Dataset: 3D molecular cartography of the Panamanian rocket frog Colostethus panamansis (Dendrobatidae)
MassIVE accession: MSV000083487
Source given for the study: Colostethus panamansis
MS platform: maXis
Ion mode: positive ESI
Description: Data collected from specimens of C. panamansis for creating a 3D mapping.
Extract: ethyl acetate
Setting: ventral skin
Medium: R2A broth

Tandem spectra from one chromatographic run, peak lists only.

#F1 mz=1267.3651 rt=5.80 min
      Mass        int
    98.992          6
   145.062         10
   146.062          4
   163.078         18
   225.042          5
   261.061         49
   279.077          3
   325.143        100
   326.145         16
   327.151          3
   347.130          6
   423.129         48
   424.133         12
   445.109          5
   451.188          3
   487.208         35
   488.219         13
   521.120         15
   549.180          3
   585.194          6
   587.187          3
   649.281         15
   650.290          7
   747.266         27
   748.254          3
   845.241         12
   973.411          6

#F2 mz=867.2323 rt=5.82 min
      Mass        int
   145.063          3
   261.060          4
   325.143          3
   347.126        100
   348.129         12
   349.134          4
   445.113         23
   446.114          4

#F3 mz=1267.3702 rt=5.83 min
      Mass        int
    97.042          3
   145.058          6
   146.074          4
   163.076         14
   225.035          7
   261.062         84
   262.066          6
   263.066          4
   289.118          6
   307.128          4
   325.143        100
   326.148         16
   387.101          4
   423.130         78
   424.126          9
   425.129          6
   426.138          4
   451.186          4
   487.212         55
   488.212         13
   489.227          5
   521.114         15
   549.177          4
   585.194         13
   587.209          3
   649.279         23
   650.272         10
   747.264         31
   748.264         12
   845.247         15
   846.236          5
  1071.393          3

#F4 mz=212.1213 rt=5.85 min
      Mass        int
   122.070          9
   125.081        100
   126.082          9
   126.117          5
   138.122          5
   149.076          6
   149.929          4
   153.077         18
   166.962          4
   168.070          8
   184.971          4
   195.093         60
   196.098          7
   202.985          9

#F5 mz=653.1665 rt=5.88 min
      Mass        int
    98.996         16
   145.063         16
   162.096          6
   163.066          6
   213.029         17
   229.013          7
   231.094          7
   231.191          7
   233.161          6
   263.081         12
   304.182          6
   344.119        100
   344.175          7
   347.123         37
   348.130         14
   367.053          6
   424.119          9
   425.155          8
   438.228          6
   443.287          9
   445.109          7
   461.078         73
   462.082         21
   464.223          7
   479.095          8
   506.189          6
   507.179          6
   541.051          6
   558.077          7
   558.122          8
   559.067         33
   560.052          9
   622.101         12
   641.206          5

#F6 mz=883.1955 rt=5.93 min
      Mass        int
   112.061          7
   261.063          7
   325.146          4
   347.129          9
   363.105         16
   383.010          3
   385.200          3
   401.054          4
   443.085          4
   445.119          4
   460.248          3
   461.077        100
   461.250          3
   462.081          9
   463.079          6
   476.045          3
   478.062          3
   479.087         19
   480.086          6
   487.210          3
   559.064         28
   560.053          3
   623.626          4
   670.343          3
   767.200          5
   785.217         16
   786.226          3
   787.223          6
   883.205          4

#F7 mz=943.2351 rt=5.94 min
      Mass        int
    97.036         13
    98.993          7
   145.059         24
   162.906          4
   163.075         31
   175.090          4
   209.166          6
   225.038          9
   227.040          4
   260.077          4
   261.060        100
   262.061          9
   263.063          4
   279.068          4
   289.123          6
   290.120          6
   325.139         60
   326.145          8
   328.053          6
   347.126         10
   423.131         32
   424.133         10
   425.058          4
   428.678          5
   457.063          4
   476.056          4
   479.075          4
   498.216          4
   524.278          5
   547.293          4
   573.207          5
   616.362          6
   619.326          5
   649.276          4
   748.267          4
   849.417          4

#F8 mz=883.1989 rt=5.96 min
      Mass        int
   163.073          8
   197.105          4
   216.097          4
   225.038          4
   244.992          5
   256.998          4
   261.059         12
   300.073          4
   315.190          4
   317.024          8
   325.146          6
   347.131         10
   348.134         10
   363.099         14
   403.099          5
   445.112          7
   446.285          4
   461.078        100
   461.217          7
   462.072         12
   463.076          6
   476.055          7
   479.091         18
   481.091          5
   541.063          8
   558.370          4
   559.063         27
   560.076          8
   623.156          4
   677.768          5
   767.192          4
   767.220          5
   785.219         22
   786.209          7
   787.228          4
   805.166          4

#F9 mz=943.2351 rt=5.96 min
      Mass        int
    98.992         18
   127.050          4
   145.064         18
   163.074         30
   225.036         11
   261.059        100
   262.068          7
   263.067          3
   279.073          3
   289.114         10
   290.118          3
   315.005          4
   325.142         47
   326.140          4
   347.129          5
   379.070          3
   423.127         13
   424.177          5
   426.050          4
   456.238          4
   466.435          4
   487.212          6
   509.271          4
   519.236          3
   574.023          3
   611.971          7
   613.010          3
   621.371          3
   625.410          4

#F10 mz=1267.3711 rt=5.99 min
      Mass        int
   145.063          8
   163.074         21
   225.041          6
   261.061         65
   262.066          7
   279.069          5
   289.119          7
   325.143        100
   326.146         19
   327.145          4
   387.105          3
   423.128         75
   424.130         13
   451.190          4
   487.210         42
   488.211          5
   521.118          8
   585.195         11
   649.278         24
   650.283          6
   651.278          4
   747.262         31
   748.273          9
   845.246         11
   846.253          5

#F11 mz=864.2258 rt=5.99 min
      Mass        int
   145.062          6
   163.072          6
   225.036          4
   261.061         22
   325.141         13
   347.126        100
   348.130          7
   423.134          8
   445.111         52
   446.114          5
   461.074          5
   487.207          4
   506.185         10
   559.067          3
   769.240          4
   785.219          8

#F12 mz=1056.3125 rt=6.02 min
      Mass        int
   112.063          8
   146.062          4
   163.074         27
   164.078          9
   261.062         75
   262.068         20
   289.114         13
   290.123          6
   307.130          4
   325.142        100
   326.145          6
   380.094          4
   387.109          7
   420.760          4
   423.131         64
   423.290          6
   424.138         22
   425.660          6
   487.210         51
   488.209          7
   504.264          4
   521.111         12
   521.152          6
   585.191          5
   586.131          5
   586.208          5
   606.219          5
   630.131          6
   649.278         22
   650.280          7
   741.673          4
   747.260         38
   748.257          8
   749.267          5
   845.239         23
   846.268         10

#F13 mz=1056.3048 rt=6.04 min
      Mass        int
   145.062         14
   159.024          4
   163.076         13
   164.078          5
   225.038          6
   261.059         77
   263.064          4
   289.112          4
   325.144        100
   326.137         17
   347.132          4
   404.068          5
   421.748          5
   423.128        100
   424.129         15
   425.150          4
   445.115          4
   487.207         52
   488.220         13
   521.110         19
   529.165          4
   549.183          5
   585.200          8
   613.244          4
   649.277         28
   650.275         14
   650.324          7
   693.985          4
   747.260         49
   748.277         12
   811.363          4
   845.222         12
   845.261         22
   846.254          6
   847.263          5
   863.140          4

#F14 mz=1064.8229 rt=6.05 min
      Mass        int
   103.053          8
   112.060          5
   163.075         20
   225.036          9
   261.061         84
   289.123         10
   325.142        100
   325.200          5
   326.145         15
   329.161          5
   347.128         18
   348.126          5
   423.127         69
   424.134          8
   425.124          9
   433.259          5
   445.113         66
   487.210         36
   488.216          5
   489.212          5
   521.109         23
   585.193         15
   586.187          6
   649.274         12
   650.281          8
   650.312          8
   747.265         29
   748.250          9
   769.261         10
   845.257         19
   846.247          6
   867.238         34
   867.301         10
   868.243         11
   869.222          8
   974.443          6

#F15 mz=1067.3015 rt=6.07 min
      Mass        int
    98.992         14
   145.063         11
   163.074         27
   225.031          6
   261.059         82
   289.118          9
   307.133          6
   325.141         97
   326.143         28
   342.160          7
   347.126         38
   404.062          6
   416.904          6
   423.127        100
   424.149          7
   425.127         11
   445.111         80
   446.119          6
   487.210         54
   488.226         10
   521.108         15
   546.071          6
   585.191         17
   649.289         22
   650.281          9
   704.673          8
   747.264         37
   748.255          9
   749.243          6
   769.247         28
   770.243         10
   845.251         36
   846.234          6
   867.229         36
   868.227         16
   868.280          7

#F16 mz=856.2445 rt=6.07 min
      Mass        int
   117.002         13
   127.052         13
   145.062         25
   163.072         34
   181.091          5
   201.048          6
   214.139          7
   225.038          8
   227.163          7
   261.058        100
   262.072          9
   271.114          6
   289.123          8
   325.140         81
   326.159         12
   347.127         80
   348.126         12
   383.000         11
   387.137         10
   416.918          9
   423.131         46
   424.122          6
   434.264          7
   445.113         83
   446.120         12
   447.116          9
   450.262          6
   480.997          6
   487.068          6
   487.210         26
   649.267         10
   671.209          7
   747.244          9
   748.262          6
   769.266         12
   770.250          8

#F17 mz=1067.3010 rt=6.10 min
      Mass        int
   114.072          4
   145.059          7
   163.075         19
   196.989          4
   225.036         15
   261.060         90
   289.125          7
   325.145        100
   326.146         17
   327.143          5
   347.126         21
   348.139          4
   415.151          4
   423.129         56
   424.135         12
   445.117         53
   446.114         12
   487.212         35
   488.212         10
   521.114         16
   522.124          6
   559.070          4
   585.195         12
   649.278         19
   650.278          5
   678.247          5
   741.058          4
   747.266         31
   748.276         12
   769.234         12
   845.237         16
   846.237          5
   867.233         31
   868.218         12
   868.335          4
   973.422          4

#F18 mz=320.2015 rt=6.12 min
      Mass        int
    98.070          9
   107.058          8
   134.071          7
   136.086          6
   155.099         11
   188.128          7
   191.098          4
   216.122         17
   233.152         37
   260.159          5
   261.147        100
   262.153         24
   280.977          3
   303.169          6
   304.177          4
   320.202         21

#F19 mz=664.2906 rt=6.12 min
      Mass        int
   102.065         28
   132.079          7
   148.074         22
   173.040          7
   195.096         25
   196.025          7
   213.107         25
   225.037          7
   226.988          7
   231.120         53
   241.106         75
   243.118         80
   245.174          8
   259.117        100
   260.114          9
   276.020         10
   277.123         16
   278.130         10
   313.986         11
   331.985          8
   332.072          7
   342.164          8
   347.127         17
   352.151         32
   370.154         22
   371.158         13
   388.175         24
   461.081         22
   479.051         13
   481.197          7
   499.213          8
   517.223         10
   518.223          8
   622.084         33
   646.265          7
   664.289          9

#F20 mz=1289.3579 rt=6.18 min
      Mass        int
    98.995          6
   127.049          6
   261.060         29
   279.068          5
   289.114          8
   320.202         10
   322.219          5
   325.148         22
   326.147         21
   347.126         52
   348.123          9
   377.243          5
   387.106          5
   405.073          5
   423.132          8
   424.123          8
   425.160          6
   428.298          5
   445.117        100
   446.121         31
   447.114         12
   488.223          6
   638.227          7
   649.265          5
   650.269          7
   664.292         10
   717.255         11
   769.270         20
   867.233         58
   868.243         19
   869.246          5
   883.121          6
   896.273          5
   909.378          5
  1139.356          5
  1289.346          5

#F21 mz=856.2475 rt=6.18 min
      Mass        int
    98.986          5
   145.068          8
   163.072         24
   164.076          6
   183.176          4
   193.069          4
   225.038         15
   225.097          6
   255.108          5
   261.062         58
   262.069          6
   289.110          5
   305.793          4
   306.203          4
   325.142         36
   326.154          8
   331.981          4
   334.209          4
   336.946          6
   347.128        100
   348.129          7
   384.720          4
   387.105          6
   416.912          5
   423.127         11
   424.123          6
   425.141          5
   445.113         25
   446.115         10
   461.070          5
   544.103          5
   579.004          5
   671.256          4
   708.204          5
   771.252          5
   810.120          5

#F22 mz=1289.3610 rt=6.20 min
      Mass        int
   145.065          5
   163.080          6
   243.047          3
   261.059          5
   261.111          5
   325.142         28
   326.145          3
   326.173          3
   347.126         32
   348.131          8
   349.129          6
   423.128         15
   424.141          4
   445.114        100
   446.121          8
   447.112         12
   448.123          4
   461.085          5
   462.084          4
   466.397         13
   487.196          3
   506.702          5
   649.277          8
   664.287          3
   668.248          3
   669.183          4
   766.246          4
   769.249         14
   770.250         12
   832.828          3
   867.224         43
   868.237         12
   870.237          6
   883.171          4
   883.221          5
  1207.333          4

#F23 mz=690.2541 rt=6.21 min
      Mass        int
   130.106          5
   136.075         50
   182.096          8
   223.130         12
   268.069          7
   268.128        100
   269.136         18
   270.127          8
   277.036          5
   307.078          4
   347.140          6
   350.987          7
   353.967          4
   378.084          5
   390.729          4
   421.026          5
   461.073          4
   462.093          4
   601.018          5
   622.085         57
   647.301          4
   687.295          4

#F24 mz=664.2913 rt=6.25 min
      Mass        int
   102.064         28
   103.067          4
   130.062          6
   132.079          4
   148.072         22
   163.073          4
   167.095         12
   168.079          4
   195.094         18
   196.078          4
   213.107         30
   214.110          8
   223.092          7
   231.117         46
   232.119          6
   241.104         83
   242.110         15
   243.120         16
   259.116        100
   260.119         11
   277.129          6
   324.145          9
   342.165          9
   347.135          4
   352.145         20
   353.157          7
   370.158         21
   371.153          7
   388.170         21
   389.172          5
   406.178         10
   463.191          6
   517.223         10
   622.086          7
   646.280          4
   664.290          5

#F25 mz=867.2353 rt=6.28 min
      Mass        int
   347.127        100
   348.131         15
   349.133          3
   445.114         20
   461.080          5

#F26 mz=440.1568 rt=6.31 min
      Mass        int
    97.036         20
    98.993        100
   103.046          4
   109.039         15
   117.004          7
   120.077          5
   127.052         43
   128.050          8
   130.117          6
   136.942          6
   145.062         79
   163.070         12
   172.970          9
   182.046          8
   183.054          6
   185.107          5
   185.148          5
   191.053          6
   214.982          4
   219.051          5
   225.026          6
   226.036          5
   238.134          6
   240.124          5
   242.100          4
   246.943          7
   261.061         16
   262.055          5
   263.079         14
   264.090          6
   269.001          5
   269.140          5
   272.987          5
   344.122          5
   344.945          5
   353.729          4

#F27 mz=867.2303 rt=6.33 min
      Mass        int
   145.064          4
   325.146          4
   347.129        100
   348.129         16
   445.117         16
   446.114          4
   447.121          4
   506.198          3

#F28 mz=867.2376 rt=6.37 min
      Mass        int
   325.145          3
   347.127        100
   348.132         18
   445.114         25
   446.127          3

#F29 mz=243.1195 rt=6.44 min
      Mass        int
   110.080          3
   111.070          5
   114.067          4
   114.117          4
   132.076          4
   141.078         24
   143.009          4
   155.097          5
   162.077          3
   169.114          6
   174.975          4
   180.074          3
   195.073          5
   197.111        100
   198.105         11
   223.076          3
   225.105         34

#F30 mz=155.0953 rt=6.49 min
      Mass        int
    98.069          8
    99.099         17
   112.085          7
   114.045          5
   114.065          3
   125.079          3
   127.075          5
   127.098         44
   128.088          4
   153.077         12
   155.094        100

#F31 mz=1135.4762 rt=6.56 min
      Mass        int
   145.063         33
   155.095          7
   163.074         56
   164.081          4
   165.077          5
   223.115          5
   243.122          7
   259.107          5
   265.116          5
   271.107          7
   280.109          5
   289.118         11
   320.213          5
   325.145        100
   326.143         21
   469.083          5
   487.212         18
   523.318          5
   615.645          5
   634.935          6
   685.029          6
   727.598          4
   728.024          4
   753.895          4
   757.682          5
   859.280          5

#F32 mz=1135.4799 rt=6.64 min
      Mass        int
   127.049          4
   143.055          4
   145.061         25
   156.100          5
   163.073         43
   164.076          6
   260.155          3
   261.065          3
   264.153          4
   280.112          3
   289.135          4
   290.126          5
   325.144        100
   326.145         13
   327.146          4
   385.191          4
   423.228          3
   430.190          4
   456.269          4
   487.209          9
   488.215          6
   560.383          4
   565.081          4
   612.222          3
   614.278          4
   639.545          4
   654.534          4
   678.545          3
   691.915          4
   692.151          4
   778.930          4
   779.595          4
   864.301          4
   877.640          3
   981.187          3
  1004.119          3

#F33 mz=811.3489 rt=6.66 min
      Mass        int
    97.038         10
   109.039          5
   127.049         14
   145.063        100
   155.101          7
   163.077         55
   164.078          5
   204.111          5
   229.951          6
   262.917          5
   271.103          4
   274.125          4
   286.979          4
   289.114          5
   298.932          5
   302.917          5
   325.145         13
   326.144          6
   353.123          6
   363.103          5
   368.156          5
   378.069          5
   428.093          5
   438.983          6
   476.227          5
   477.202          5
   479.083          4
   493.162          7
   511.160          5
   515.753          5
   527.219          4
   536.987          6
   597.197          5
   620.729          5
   622.082          6
   630.973          4

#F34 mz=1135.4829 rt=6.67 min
      Mass        int
   127.050          8
   145.062         46
   163.074         48
   177.083          4
   265.099          4
   271.109          7
   289.120         14
   325.143        100
   326.146         15
   327.149          5
   438.196          5
   446.096          5
   487.206         10
   592.177          5
   632.745          5
   649.277          5
   721.027          4
   722.953          4
   725.583          4
   727.563          4
   737.324          4
   748.720          4
   789.159          4
   914.807          4

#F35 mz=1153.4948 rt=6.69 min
      Mass        int
   127.051          6
   145.058         15
   155.097         16
   163.074         13
   164.075          4
   201.106          6
   211.078          6
   253.086          6
   271.107          4
   289.110          5
   307.089          5
   309.184          5
   325.146        100
   326.150          4
   338.135          5
   347.115          5
   348.089          5
   387.204          6
   393.030          5
   438.849          6
   457.166          5
   487.214         11
   582.956          5
   622.110          5
   649.264          5
   732.154          4
   849.108          5
   871.666          5
   910.778          6
   932.964          6

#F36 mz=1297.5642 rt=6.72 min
      Mass        int
   145.061         12
   146.069          5
   153.082          4
   155.095          6
   163.071         15
   163.114          4
   164.072          5
   268.126          4
   289.114         10
   290.124          8
   325.145        100
   326.145         17
   327.147          7
   343.158          9
   348.137          4
   364.205          6
   487.206          7
   488.213         14
   495.245          5
   649.281          6
   714.076          6
   755.575          6
   799.722          4
   811.347          7
   886.015          5
   888.066          4
   895.860          6
  1175.466         11
  1280.344          5

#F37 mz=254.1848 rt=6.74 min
      Mass        int
    97.085          7
    98.067          5
   111.101          5
   125.082         12
   127.103          5
   140.086          4
   149.072          6
   155.094          5
   167.133         31
   168.132          6
   175.133          4
   194.150          9
   195.127        100
   196.139         12
   209.128          4
   237.162          4
   254.185         19

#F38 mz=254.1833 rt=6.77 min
      Mass        int
    99.075          3
   112.101          3
   125.082         15
   126.089          4
   155.099         11
   167.132         22
   194.145          6
   195.130        100
   196.134         27
   254.183          7

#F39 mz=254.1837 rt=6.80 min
      Mass        int
    98.069          7
   125.083         20
   155.097          6
   167.132         24
   168.135          6
   195.130        100
   196.134         14
   254.183          9

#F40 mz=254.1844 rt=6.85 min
      Mass        int
    98.068         10
   125.083         13
   167.132         31
   194.145          9
   195.130        100
   196.134         14
   254.185         10
